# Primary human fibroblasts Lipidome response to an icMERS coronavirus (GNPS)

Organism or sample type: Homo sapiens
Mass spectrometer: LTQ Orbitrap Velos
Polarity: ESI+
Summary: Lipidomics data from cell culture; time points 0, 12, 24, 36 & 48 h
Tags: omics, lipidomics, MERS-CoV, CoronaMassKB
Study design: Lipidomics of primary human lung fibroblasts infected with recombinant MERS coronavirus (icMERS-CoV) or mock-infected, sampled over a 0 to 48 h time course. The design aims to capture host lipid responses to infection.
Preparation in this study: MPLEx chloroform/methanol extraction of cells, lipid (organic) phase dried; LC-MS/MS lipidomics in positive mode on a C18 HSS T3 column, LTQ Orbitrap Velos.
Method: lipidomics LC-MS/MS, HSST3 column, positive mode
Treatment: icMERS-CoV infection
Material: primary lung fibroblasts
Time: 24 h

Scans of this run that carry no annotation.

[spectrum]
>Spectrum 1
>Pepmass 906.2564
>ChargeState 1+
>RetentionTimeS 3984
mass      rel_int
-------------------
149.044   47
167.055   12
184.073   33
207.031   3
221.084   58
225.042   43
239.094   34
266.998   5
281.050   32
285.009   32
295.103   5
299.061   53
326.965   3
341.017   45
344.976   9
355.069   100
359.028   87
400.983   15
415.035   19
418.994   9
429.088   34
475.002   5

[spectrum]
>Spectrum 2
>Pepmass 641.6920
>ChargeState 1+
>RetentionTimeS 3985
mass      rel_int
-------------------
118.122   10
268.299   10
296.331   10
506.565   5
510.560   5
524.575   100
525.579   14

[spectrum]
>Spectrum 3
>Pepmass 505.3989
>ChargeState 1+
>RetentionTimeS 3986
mass      rel_int
-------------------
109.144   8
123.147   6
125.135   5
139.117   5
165.166   5
180.234   10
207.222   6
237.222   7
250.258   15
253.290   6
267.311   6
283.113   5
393.458   9
417.359   7
433.408   22
445.538   6
447.421   8
456.379   5
473.424   44
486.688   9
487.584   100
488.570   9

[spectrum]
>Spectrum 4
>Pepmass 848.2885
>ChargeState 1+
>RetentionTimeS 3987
mass      rel_int
-------------------
149.044   55
150.043   8
167.055   14
184.073   100
185.076   11
221.083   82
222.084   22
223.079   21
225.042   71
226.043   15
227.037   15
239.094   55
240.095   12
241.090   12
281.050   21
295.102   22
296.103   8
297.100   9
299.061   36
300.060   11
301.057   14
355.069   10

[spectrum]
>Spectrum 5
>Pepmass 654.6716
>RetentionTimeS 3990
mass      rel_int
-------------------
95.085    2
97.100    3
264.269   2
266.283   9
267.287   10
268.289   4
278.282   3
284.294   14
285.297   20
286.300   8
302.304   4
303.308   4
304.311   3
368.388   2
369.390   6
370.393   4
598.443   17
608.665   2
618.641   4
634.652   2
635.683   4
636.654   100

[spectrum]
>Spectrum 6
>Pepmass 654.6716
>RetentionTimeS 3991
mass      rel_int
-------------------
284.349   2
285.343   2
597.579   2
598.623   5
634.994   3
635.847   49
636.797   100
637.493   6

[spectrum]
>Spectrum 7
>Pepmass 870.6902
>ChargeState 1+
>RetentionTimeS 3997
mass      rel_int
-------------------
184.020   100
184.788   3
476.421   3
504.514   3
588.697   2
606.648   4
613.661   3
614.683   2
685.750   13
729.824   5
757.859   6
758.922   5
795.017   2
810.677   6
811.858   15
812.880   9
827.874   5
834.882   4
838.883   5
851.984   11
852.963   42
853.893   5

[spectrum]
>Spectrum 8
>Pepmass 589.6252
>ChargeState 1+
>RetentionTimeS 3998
mass      rel_int
-------------------
151.122   4
193.162   2
251.273   5
265.302   3
277.340   3
309.064   2
323.339   3
337.345   4
379.343   3
491.573   3
505.657   3
515.540   5
529.690   3
531.671   4
533.731   2
543.776   3
547.611   2
551.693   9
553.662   10
570.952   8
571.705   100
572.671   6

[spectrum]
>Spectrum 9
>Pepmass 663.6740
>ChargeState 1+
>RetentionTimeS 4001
mass      rel_int
-------------------
551.422   14
607.466   100
608.347   3
645.692   10
646.763   2

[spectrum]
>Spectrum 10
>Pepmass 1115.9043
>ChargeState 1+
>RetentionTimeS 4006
mass      rel_int
-------------------
119.084   3
182.981   3
204.795   2
292.298   5
307.299   3
321.190   2
328.270   2
332.330   100
335.341   12
360.362   14
375.371   8
437.752   3
456.313   3
473.352   4
487.367   9
488.368   12
513.378   3
630.684   2
953.600   2

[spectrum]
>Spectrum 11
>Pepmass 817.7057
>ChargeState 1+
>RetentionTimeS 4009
mass      rel_int
-------------------
184.053   100
185.005   19
186.087   6
676.764   4
757.894   4
759.864   2
782.013   2
785.899   6
798.986   4
799.870   41

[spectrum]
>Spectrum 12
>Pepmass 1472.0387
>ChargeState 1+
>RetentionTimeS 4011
mass      rel_int
-------------------
575.698   15
577.734   11
599.644   33
601.636   23
625.700   12
847.606   25
849.705   27
851.514   12
853.652   37
855.673   24
871.651   55
872.674   21
873.698   100
874.947   10
875.781   65
879.662   25
881.649   38
897.591   60
898.669   17
899.654   100
901.753   24
1456.395  12
